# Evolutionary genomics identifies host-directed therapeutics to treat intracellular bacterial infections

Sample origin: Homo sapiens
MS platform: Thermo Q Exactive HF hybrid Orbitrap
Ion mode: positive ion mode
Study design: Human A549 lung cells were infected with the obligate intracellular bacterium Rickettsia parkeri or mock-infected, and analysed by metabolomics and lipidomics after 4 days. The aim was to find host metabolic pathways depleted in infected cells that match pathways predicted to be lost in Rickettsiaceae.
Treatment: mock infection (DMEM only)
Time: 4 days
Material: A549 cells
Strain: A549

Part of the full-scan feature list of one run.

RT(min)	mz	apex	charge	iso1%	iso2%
6.42	750.5587	4.6e6	-	-	-
6.42	680.4809	4.0e6	-	-	-
6.42	745.5942	1.5e6	-	-	-
6.42	624.6395	9.4e5	-	-	-
6.43	661.5598	6.8e6	1	25	-
6.43	891.6665	5.1e6	1	38	-
6.43	579.5350	1.6e6	-	-	-
6.43	898.6999	1.1e6	-	-	-
6.43	312.2612	1.1e6	-	-	-
6.43	874.6930	9.6e5	-	-	-
6.43	787.6712	7.5e6	-	-	-
6.43	548.5402	6.1e6	-	-	-
6.43	1281.8417	3.5e6	1	69	31
6.43	878.6629	1.8e6	1	61	-
6.43	812.6204	1.4e6	-	-	-
6.43	638.6562	9.7e5	-	-	-
6.44	871.6245	2.4e6	-	-	-
6.44	681.4835	2.2e6	-	-	-
6.44	833.6512	2.1e6	-	-	-
6.44	665.5127	1.3e6	-	-	-
6.44	1590.2460	8.7e5	-	-	-
6.45	826.6618	1.0e7	1	28	10
6.45	862.6300	1.7e6	1	60	-
6.45	854.6729	1.4e6	1	83	-
6.45	576.5074	1.4e6	-	-	-
6.45	588.5331	1.2e6	-	-	-
6.45	761.6554	8.0e6	1	47	10
6.45	846.6417	4.1e6	1	82	-
6.45	616.4999	3.0e6	-	-	-
6.45	788.6714	2.8e6	1	30	-
6.45	549.5438	2.6e6	-	-	-
6.45	1466.1160	1.9e6	1	94	-
6.45	436.2542	1.1e6	-	-	-
6.45	632.4734	1.0e6	-	-	-
6.46	1561.1968	5.0e6	-	-	-
6.46	1557.2309	3.5e6	1	115	-
6.46	1474.1195	1.5e6	1	97	-
6.46	1181.9858	1.4e6	-	-	-
6.46	1563.2049	1.4e6	-	-	-
6.46	1572.2180	9.5e5	-	-	-
